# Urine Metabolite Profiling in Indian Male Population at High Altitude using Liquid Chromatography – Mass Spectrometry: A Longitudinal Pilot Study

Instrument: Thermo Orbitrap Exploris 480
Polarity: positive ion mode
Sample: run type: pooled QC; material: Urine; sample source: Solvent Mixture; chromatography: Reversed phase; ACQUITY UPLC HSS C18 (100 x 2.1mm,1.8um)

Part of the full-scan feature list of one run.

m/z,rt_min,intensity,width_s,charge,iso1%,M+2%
479.2763,7.66,4.0e6,4,-,-,-
339.2535,7.66,3.8e6,8,-,-,-
478.2476,7.66,2.9e6,7,-,-,-
161.0963,7.66,2.7e6,5,-,-,-
433.1841,7.68,1.6e7,4,1,26,-
444.2236,7.68,1.5e7,5,1,23,-
217.1590,7.68,1.2e7,5,1,17,-
121.1013,7.68,1.2e7,4,-,-,-
393.1915,7.68,9.2e6,4,1,22,-
301.2124,7.68,5.9e6,4,-,-,-
236.1730,7.68,5.3e6,4,-,-,-
464.2498,7.68,4.4e6,14,1,18,-
375.1809,7.68,3.3e6,4,-,-,-
458.2392,7.68,3.1e6,4,-,-,-
528.2811,7.68,2.9e6,5,-,-,-
294.0547,7.69,6.1e6,7,-,-,-
462.2705,7.69,3.3e6,17,-,-,-
230.2482,7.71,1.2e7,3,-,-,-
318.3007,7.71,1.1e7,3,-,-,-
414.2494,7.71,9.8e6,4,-,-,-
252.1598,7.71,7.8e6,5,-,-,-
437.2154,7.71,5.5e6,5,-,-,-
551.3184,7.71,5.4e6,4,-,-,-
513.2681,7.71,4.8e6,10,-,-,-
534.3282,7.71,3.6e6,6,-,-,-
221.1903,7.71,3.4e6,6,-,-,-
474.2788,7.71,3.2e6,3,-,-,-
378.2282,7.71,2.8e6,4,-,-,-
374.2544,7.71,2.4e6,9,-,-,-
301.2167,7.71,2.3e6,10,-,-,-
438.2705,7.73,5.1e6,4,-,-,-
586.3594,7.74,9.9e6,5,1,31,-
629.3651,7.74,4.4e6,4,1,34,-
370.2054,7.74,3.8e6,3,-,-,-
354.2645,7.74,3.2e6,10,-,-,-
316.2123,7.74,3.1e6,7,-,-,-
357.2792,7.74,2.4e6,5,-,-,-
373.2591,7.74,2.3e6,7,-,-,-
466.2654,7.74,2.2e6,7,-,-,-
544.2874,7.74,2.1e6,4,-,-,-
476.2499,7.76,7.7e6,14,-,-,-
386.2908,7.76,6.0e6,5,-,-,-
398.2003,7.76,3.5e6,5,-,-,-
420.1823,7.76,2.7e6,5,-,-,-
334.1689,7.76,2.1e6,4,-,-,-
547.3056,7.77,9.7e6,10,1,33,7
380.1897,7.77,6.4e6,5,-,-,-
272.2589,7.77,5.3e6,3,-,-,-
590.3114,7.77,4.9e6,10,1,40,-
342.2281,7.77,4.3e6,5,-,-,-
380.1170,7.77,3.7e6,8,1,23,-
450.2708,7.77,3.0e6,5,-,-,-
491.2861,7.79,1.7e7,4,1,29,-
473.2755,7.79,1.4e7,4,1,28,-
410.2910,7.79,1.3e7,4,1,19,-
279.2323,7.79,5.7e6,10,-,-,-
315.2534,7.79,4.2e6,4,-,-,-
297.2428,7.79,3.9e6,4,-,-,-
455.2648,7.79,3.7e6,7,1,27,-
215.1434,7.79,3.0e6,8,-,-,-
437.2536,7.79,2.6e6,6,-,-,-
520.2760,7.79,2.4e6,5,-,-,-
533.3082,7.79,2.2e6,8,-,-,-
557.3263,7.81,9.4e6,5,1,34,-
485.2686,7.81,7.2e6,4,1,28,-
492.3439,7.81,2.2e6,8,1,34,-
426.3223,7.82,1.3e7,4,1,28,-
469.3281,7.82,9.5e6,4,-,-,-
373.2743,7.82,5.4e6,4,-,-,-
355.2636,7.82,3.8e6,4,-,-,-
476.2323,7.82,3.7e6,4,-,-,-
382.2054,7.82,3.3e6,4,-,-,-
459.2057,7.82,2.6e6,4,-,-,-
279.0938,7.82,2.1e6,4,-,-,-
318.2644,7.84,1.8e7,4,-,-,-
443.2339,7.84,1.3e7,3,-,-,-
432.3117,7.84,1.2e7,10,1,27,5
414.3011,7.84,5.4e6,13,1,34,19
208.0794,7.84,3.2e6,4,-,-,-
302.3058,7.84,3.0e6,4,-,-,-
386.2003,7.84,2.3e6,7,-,-,-
464.2861,7.84,2.2e6,14,-,-,-
368.2802,7.86,2.0e7,4,1,22,-
158.1542,7.86,6.4e6,4,-,-,-
527.2972,7.86,5.4e6,5,-,-,-
569.3329,7.86,4.5e6,5,1,30,-
399.2749,7.86,2.4e6,11,1,22,-
356.2802,7.87,1.3e7,4,-,-,-
319.1909,7.87,4.4e6,4,-,-,-
479.2768,7.87,2.5e6,5,-,-,-
346.2958,7.89,1.7e7,5,1,22,-
514.3020,7.89,1.0e7,5,1,32,-
332.3165,7.89,6.7e6,4,-,-,-
303.2323,7.89,5.3e6,5,1,25,-
460.2550,7.89,4.8e6,4,-,-,-
450.3224,7.89,4.4e6,5,1,22,-
392.2804,7.89,4.2e6,6,1,30,-
472.2550,7.89,4.1e6,5,-,-,-
519.2573,7.89,3.8e6,5,-,-,-
350.1427,7.89,3.2e6,5,-,-,-
